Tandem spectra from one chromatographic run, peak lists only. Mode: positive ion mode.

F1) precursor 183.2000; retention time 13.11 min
70.0501:4 86.0580:3 98.0190:1 127.0661:13 127.9660:1 138.1171:100 139.1060:6 156.1301:11 177.0630:1

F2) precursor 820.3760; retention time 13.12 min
483.2511:8 488.2371:5 566.2480:42 567.2361:13 568.2540:8 578.2640:5 596.2521:75 597.2740:22 614.2861:7 632.2501:22 633.3201:5 676.3201:5 754.2800:60 755.2830:13 766.2341:5 784.3600:100 785.3661:28 802.3331:5

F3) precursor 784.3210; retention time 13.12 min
285.1790:2 313.0600:2 426.2371:3 465.1501:2 483.2450:25 484.2101:8 550.2070:3 551.2510:2 568.2870:25 569.2841:8 578.2860:7 579.2371:3 595.5071:4 596.2910:100 597.2681:28 598.1161:2 766.3030:11 767.3030:4

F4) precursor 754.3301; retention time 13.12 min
282.9470:1 396.1530:4 397.1411:1 453.2040:31 454.1781:11 538.2551:26 539.3000:9 565.0301:1 566.2411:100 567.2711:27 568.3840:2 736.2870:2

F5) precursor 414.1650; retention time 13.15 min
223.1631:13 251.2111:12 279.1271:5 309.0880:49 309.9911:13 323.1011:5 327.0690:43 328.1171:10 348.0511:9 366.0780:76 367.0571:19 368.1331:7 369.1801:4 370.2241:4 385.2021:5 395.3111:9 396.1620:100 397.0981:27

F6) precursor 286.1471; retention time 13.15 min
86.0870:2 116.1071:59 116.9801:3 143.0711:15 171.0911:100 172.0731:7 173.0841:24 173.9751:3 189.0840:2 268.1240:3

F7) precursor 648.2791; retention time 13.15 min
364.0480:15 403.2511:40 474.0681:17 502.2361:50 516.1271:26 517.1360:18 533.1871:100 534.1801:22 559.2430:55 602.3350:24 603.5251:25 611.1820:22 612.3710:23 619.1631:42 620.3011:16 629.3260:62 630.2101:93 631.3240:59

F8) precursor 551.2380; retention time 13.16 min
171.0360:5 341.2870:2 353.1291:20 380.1421:5 381.1701:100 382.1821:12 438.1551:3 438.9761:3 452.2621:3 494.2451:35 495.3621:8 506.0840:3 507.1511:3 522.2751:8 523.2441:33 524.2740:6 532.2681:7 533.0991:7

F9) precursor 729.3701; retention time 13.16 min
403.2241:3 431.2151:4 488.2510:3 514.2820:8 515.2480:2 559.2690:5 573.3100:3 598.2850:3 601.3121:9 616.2770:12 617.2900:3 627.2640:6 658.2911:4 684.3110:5 701.3821:41 702.3760:13 711.3571:100 712.3790:35

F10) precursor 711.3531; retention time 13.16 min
406.1960:12 434.1681:33 449.1901:10 453.1291:11 506.2300:14 553.2670:43 554.2770:19 564.2630:13 569.2801:11 581.2300:30 598.3030:33 600.3360:16 640.3961:26 682.2781:12 683.3600:70 684.3500:24 693.3151:100 694.3391:34

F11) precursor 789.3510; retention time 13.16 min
318.1481:3 403.1620:2 431.2480:6 432.2391:3 460.1741:5 470.8921:2 488.2141:12 556.2551:2 557.2341:2 573.3801:36 574.2761:15 583.2870:8 584.3051:3 601.3320:100 602.3051:33 714.3240:3 771.3370:3 772.6020:2

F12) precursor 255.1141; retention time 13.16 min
130.1211:12 131.0801:1 158.0141:4 227.1371:100 228.1221:13

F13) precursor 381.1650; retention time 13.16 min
182.9801:7 211.1550:7 225.1811:8 250.1350:25 267.1691:8 309.7801:8 334.1390:7 335.1181:32 336.1581:35 337.1570:10 339.1731:8 352.1241:21 353.1770:100 354.1230:7 362.1581:23 363.1080:59 364.1300:24 365.0391:10

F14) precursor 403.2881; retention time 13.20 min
211.1630:2 239.1731:4 256.1561:3 261.1571:2 273.2111:3 284.2061:3 301.2431:32 302.2280:2 318.2061:25 319.0301:1 329.2570:100 330.2131:9 386.2361:32 387.2071:3

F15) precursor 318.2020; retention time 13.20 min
120.1051:24 120.9751:2 143.0720:1 171.0351:4 199.0920:1 205.0550:3 233.1731:50 234.2051:7 261.1701:100 262.1230:12 272.2231:1 273.1610:54 274.1450:3

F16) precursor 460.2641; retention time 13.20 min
188.1441:4 211.1341:4 239.1711:3 245.2041:8 273.1051:26 274.0970:6 296.2680:4 341.2020:5 347.2310:10 375.1750:31 376.1591:8 386.2690:71 387.1901:24 415.3020:13 416.2540:4 442.2580:15 443.2080:100 444.2120:27

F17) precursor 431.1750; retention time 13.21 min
205.0391:2 227.1100:4 233.0990:3 261.0641:2 273.1551:4 279.2340:1 284.1230:1 316.0280:1 318.1471:100 319.0621:11 336.1431:1 403.2220:48 404.1400:6 413.2090:3

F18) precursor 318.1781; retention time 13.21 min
120.1231:7 143.0651:2 171.0641:80 171.9630:7 205.1861:14 223.2221:2 273.1271:100 274.0491:9 274.8571:2 289.2440:4 290.1611:8

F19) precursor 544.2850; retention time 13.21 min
266.1561:16 279.1981:18 284.0001:8 318.1360:27 386.1501:8 397.1691:9 403.2270:6 429.3571:7 431.2230:82 432.1600:17 459.2290:60 460.1201:7 499.2331:14 515.6880:8 516.3091:100 517.3290:22 526.3450:19 527.2441:20

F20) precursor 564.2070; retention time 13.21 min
235.1031:6 245.1101:31 274.0141:11 284.0741:9 302.1971:59 303.1131:8 320.2000:16 371.1360:5 399.1551:30 400.1100:10 417.1391:19 518.1620:100 519.1891:26 536.1801:69 537.1960:9 545.3970:4 546.1351:41 547.1581:15

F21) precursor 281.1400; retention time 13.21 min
120.0860:9 166.0721:18 167.0531:1 191.2310:1 235.0921:100 236.0590:13 245.0561:1 263.0670:20 264.0480:4

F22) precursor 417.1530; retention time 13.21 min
120.0440:1 198.1590:4 245.0161:31 245.9450:5 283.9370:1 302.0881:100 303.0280:13 304.0661:1 343.0090:1 345.1320:51 346.1301:8 371.1060:16 389.1041:42 390.0630:5 399.2150:7 400.1411:2

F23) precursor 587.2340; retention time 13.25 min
300.0351:20 323.1281:19 375.1001:21 423.1210:23 457.1010:19 473.2220:21 474.2731:30 497.2541:20 521.8741:24 528.3751:21 542.1711:26 543.2781:51 558.3650:26 559.1631:65 568.1531:72 569.2010:100 570.1730:69 578.2921:18

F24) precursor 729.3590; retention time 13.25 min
318.1421:2 431.2191:4 488.2610:2 505.2160:3 514.2451:7 515.2701:3 559.2560:6 598.2530:4 601.3140:7 616.2820:10 617.2551:3 627.2930:6 658.3461:4 684.3660:5 701.3860:40 702.3260:12 711.3621:100 712.3470:30

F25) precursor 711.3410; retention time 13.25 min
406.1671:13 434.1711:33 435.2021:12 453.1930:12 506.2810:14 553.2441:55 554.2560:15 569.2440:12 581.2441:31 598.3151:30 600.3301:19 640.3130:33 666.3630:15 682.4221:17 683.3671:75 684.3361:26 693.3041:100 694.3351:33

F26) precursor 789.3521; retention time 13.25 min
290.0360:2 318.0921:6 375.0431:3 403.3201:3 431.1430:4 460.2240:3 488.1610:6 489.1880:4 499.2180:4 528.3450:3 573.2271:48 574.2310:21 583.3160:8 584.2120:3 601.2720:100 602.2940:40 714.3251:4 771.2141:5

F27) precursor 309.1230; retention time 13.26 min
233.0901:3 251.0891:2 261.1091:8 262.1261:1 279.1780:1 281.0890:100 282.0880:18 291.0781:2 299.1090:26 300.1021:5

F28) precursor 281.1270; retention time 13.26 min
195.1231:23 196.1610:5 207.0901:13 208.1341:9 209.0651:6 222.0520:10 223.0991:6 225.0781:59 226.0001:11 235.1341:17 236.1661:5 237.0361:16 238.0081:9 251.0910:100 251.9911:23 253.0921:25 254.0530:5 263.0520:14

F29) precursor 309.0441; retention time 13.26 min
233.0241:3 251.1461:2 261.0570:10 261.9521:1 263.0881:1 279.1501:2 280.1561:1 281.0950:100 282.0181:9 291.0591:2 299.1190:29 299.9971:4

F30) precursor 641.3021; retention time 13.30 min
324.1201:2 397.1880:2 415.1771:14 416.1650:3 425.1790:4 437.1130:4 482.2250:41 483.1831:15 510.2851:9 528.1880:100 529.1921:32 584.1910:9 585.2521:3 597.2460:5 598.4921:2 606.3260:9 607.2761:4 623.2341:2

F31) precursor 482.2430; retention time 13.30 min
198.0480:2 227.1541:7 278.2291:21 288.2081:3 312.1571:32 313.1741:9 339.1150:3 340.1480:5 353.1740:4 361.1431:2 369.1131:100 370.1821:23 397.1651:51 398.1021:11 435.3291:2 447.2570:9 464.2061:39 465.2130:17

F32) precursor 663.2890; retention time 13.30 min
334.0750:4 362.1931:4 379.2421:5 381.2480:8 447.2271:35 448.4021:7 474.2551:5 475.2921:7 493.4331:10 544.2670:4 560.2860:5 588.1971:11 589.1910:5 606.2680:100 607.2991:27 619.2590:7 645.4020:13 646.3000:3

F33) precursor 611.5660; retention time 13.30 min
239.1711:47 283.1810:46 293.9801:27 316.1811:32 327.1871:50 338.3461:41 360.1771:36 371.1020:32 375.2291:29 415.1721:35 448.4341:31 459.2981:35 470.4371:55 567.5051:75 589.5411:100 592.3821:32 593.1950:47 602.2941:30

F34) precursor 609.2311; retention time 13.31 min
461.1490:19 463.0110:18 495.9911:54 496.9210:26 539.3021:38 543.1790:61 544.2610:28 565.1910:32 572.2151:26 573.2731:78 580.2430:22 581.3280:33 582.2281:54 582.9991:18 590.2141:62 591.3420:100 592.2681:89 593.1510:17

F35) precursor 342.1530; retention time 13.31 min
180.1121:28 260.0661:19 267.1481:25 271.0381:22 281.1490:26 295.2681:56 296.1631:89 297.0440:26 298.1380:28 299.1581:28 300.1880:28 306.3081:25 313.1160:62 314.1060:80 315.0861:18 323.1701:100 324.1940:89 325.1641:21

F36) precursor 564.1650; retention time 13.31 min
203.1791:6 245.1440:28 246.0701:5 274.1651:11 284.1711:4 302.1381:56 303.0920:8 320.1051:20 371.1330:6 399.1241:30 400.0571:9 417.1660:36 518.1680:100 519.1510:33 536.1351:58 537.1591:15 546.2191:45 547.2150:15

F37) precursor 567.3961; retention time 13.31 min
239.0770:26 283.1270:33 316.0701:27 327.2131:55 328.2371:31 353.1571:31 371.2570:38 375.2681:39 459.2050:29 463.2050:47 521.2471:26 523.3461:90 536.5240:44 539.2820:39 545.4410:92 548.2870:52 549.1741:100 558.4811:43

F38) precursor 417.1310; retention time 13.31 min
198.1181:2 245.0971:37 246.0001:5 301.3031:1 302.1021:100 302.9641:13 345.1411:38 346.1041:7 371.1271:14 372.1161:3 389.1190:32 390.0271:4 399.1691:1 400.1790:1

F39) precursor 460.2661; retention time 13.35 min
188.1251:5 239.1360:3 245.1371:9 273.1451:26 274.1371:11 296.1750:5 347.1610:12 348.2881:3 358.2910:6 375.2050:35 376.3170:5 386.2061:73 387.2190:13 415.3060:13 416.1960:5 442.4120:15 443.2650:100 444.2171:32

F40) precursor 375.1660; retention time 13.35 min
120.0280:2 143.0820:2 170.9850:1 228.1430:2 261.2981:3 262.0920:12 300.0481:4 318.1641:3 330.1221:9 344.4090:1 346.0490:3 347.1741:100 348.1691:13

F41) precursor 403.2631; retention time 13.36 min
211.2200:2 239.1470:2 256.1510:1 261.1790:2 273.2370:6 284.1540:3 301.2570:32 302.2800:4 318.2721:29 319.1831:1 329.1910:100 330.1301:11 385.2290:4 386.2551:37 387.2511:2

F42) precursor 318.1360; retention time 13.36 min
120.1140:33 171.1161:5 204.9510:1 233.2221:68 234.2441:6 259.9831:3 261.1651:100 262.1451:7 273.0951:62 273.8611:4 290.0550:2

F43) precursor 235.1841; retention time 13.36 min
107.0181:4 109.1371:19 125.1080:4 145.1290:15 147.1231:28 149.1001:3 159.0181:3 161.1451:3 165.0610:9 173.1580:3 175.0501:19 179.0690:3 189.0861:18 193.2021:26 199.2411:7 207.1900:4 217.1591:100 218.0551:4

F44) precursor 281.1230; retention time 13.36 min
195.0491:24 196.0110:6 207.2471:13 208.1121:12 209.0760:6 222.0631:14 223.0741:10 225.0691:76 226.0861:12 234.9871:18 236.0641:8 237.1181:13 238.1051:10 251.0990:100 252.0320:32 253.0751:19 263.0001:16 264.2151:6

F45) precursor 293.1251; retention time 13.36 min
133.0961:2 162.9681:3 195.9571:2 233.1321:3 236.1521:2 238.1461:2 246.1011:3 247.1531:2 248.0681:3 249.1261:100 250.0990:4 262.0001:2 264.1710:12 265.1181:70 266.0720:11 273.9890:7 275.1230:12 276.1591:5

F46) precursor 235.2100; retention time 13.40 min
107.0971:5 121.0811:6 125.1191:5 127.1091:5 133.0601:6 145.1181:11 147.1731:29 149.1371:6 165.1591:13 175.1131:39 179.1301:6 189.1881:25 191.1640:6 193.1551:49 199.1641:11 207.2070:5 217.1191:100 218.0651:6

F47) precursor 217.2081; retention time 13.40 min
95.0041:9 131.1031:17 135.0600:9 143.0720:11 145.1111:93 147.1051:68 157.1171:16 159.0651:84 160.2001:11 161.1011:42 171.1111:8 173.1530:26 175.1131:62 176.0381:10 187.1141:18 189.2191:56 199.1461:100 200.1251:12

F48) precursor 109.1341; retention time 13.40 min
66.9671:100 81.1131:27 103.1990:4

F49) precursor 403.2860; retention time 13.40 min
188.0730:1 239.2291:4 256.1411:3 261.1960:2 273.1821:5 284.2171:3 290.2431:2 301.1981:26 302.3000:4 318.1581:26 318.8761:3 329.1811:100 330.2110:11 358.2861:1 385.3031:3 386.2411:28 387.1790:6

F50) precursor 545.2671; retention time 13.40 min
304.2260:21 318.7850:19 327.1301:18 359.9510:20 414.0110:19 415.1251:37 425.0781:36 429.0481:17 431.2561:24 454.2511:24 500.2840:65 516.3561:78 517.3461:66 518.2031:32 526.1990:81 527.2261:100 528.2681:74 535.7010:21

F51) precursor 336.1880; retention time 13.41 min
120.1141:5 143.0471:41 143.9251:1 166.1061:9 166.9571:1 171.1021:100 171.9821:5 189.0441:10 223.1471:23 224.1450:2 290.1501:1 318.1011:7 319.1311:2

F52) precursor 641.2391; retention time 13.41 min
324.2280:9 414.2401:11 453.2470:8 476.2320:74 494.2801:41 510.0700:15 550.1470:8 595.3051:9 597.1620:13 604.2321:12 605.2900:9 606.1320:11 612.4431:34 613.3260:100 614.1511:12 622.1671:62 623.3320:43 624.1820:23

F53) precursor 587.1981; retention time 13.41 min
380.2710:10 428.0980:14 461.2240:11 488.2530:19 501.1830:12 516.0861:12 540.2861:32 541.1600:15 542.2321:34 552.1821:10 556.1860:23 558.1650:52 559.2720:27 560.2170:37 568.1620:80 569.1871:100 570.1641:67 571.7690:12

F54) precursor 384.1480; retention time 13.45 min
261.1111:8 262.0811:1 281.0811:5 291.0930:6 309.1340:100 310.0730:26 327.1351:23 328.1451:7 336.1300:66 337.1180:17 338.0990:5 339.1901:2 340.0551:6 341.0831:2 348.0981:4 365.3161:1 366.0800:58 367.0690:17

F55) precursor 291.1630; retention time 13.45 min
98.1270:9 120.1441:5 166.0531:10 187.9500:2 189.0230:4 223.1330:3 226.0550:6 233.9990:2 235.0971:7 245.2021:52 248.8621:6 261.7691:5 263.1111:100 264.2251:3 273.0660:4 274.1350:3 278.9441:4 281.1360:32

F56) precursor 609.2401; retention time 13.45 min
410.3210:12 533.0010:13 543.2200:18 546.2070:12 563.2900:26 564.0680:21 565.2090:11 566.0480:11 573.1370:13 574.2701:38 578.1661:12 580.2480:24 581.1730:14 582.2560:21 590.2401:44 591.2491:100 592.2911:56 593.1210:29

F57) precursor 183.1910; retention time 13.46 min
69.9851:5 86.1091:3 127.0671:14 138.0931:92 139.1360:7 155.1481:100 156.1381:10

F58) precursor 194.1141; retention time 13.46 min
70.0080:22 86.9511:10 105.0881:36 106.0270:6 107.0940:37 119.0510:15 134.0860:6 135.1780:6 138.1230:19 151.0331:14 151.9901:42 165.0960:66 166.1061:73 166.9591:37 175.1021:100 176.0641:35 185.0211:10 190.0430:4

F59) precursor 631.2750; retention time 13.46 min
466.8221:12 486.1251:17 490.1620:12 499.2241:12 505.3680:26 559.1600:21 560.1750:18 584.1990:25 585.1830:15 586.3701:16 594.2681:18 595.2491:12 601.2801:16 602.1840:20 603.2521:59 612.2321:76 613.2410:100 614.2630:25

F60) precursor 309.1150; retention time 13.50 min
232.9921:3 251.0660:2 261.0661:10 262.0571:2 263.0500:1 279.1741:1 280.3311:2 281.1020:100 282.0291:18 291.0911:2 299.1060:28 300.0760:5

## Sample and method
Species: Trichophyton erinacei
Mass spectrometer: Orbitrap Fusion
Material: culture broth extract
Extract: HP-20 resin, acetone eluate
Strain: IMI 101051
Medium: Sabouraud dextrose broth
Project: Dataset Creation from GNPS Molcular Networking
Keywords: Hedgehog, Trichophyton, Benzylpenicillin
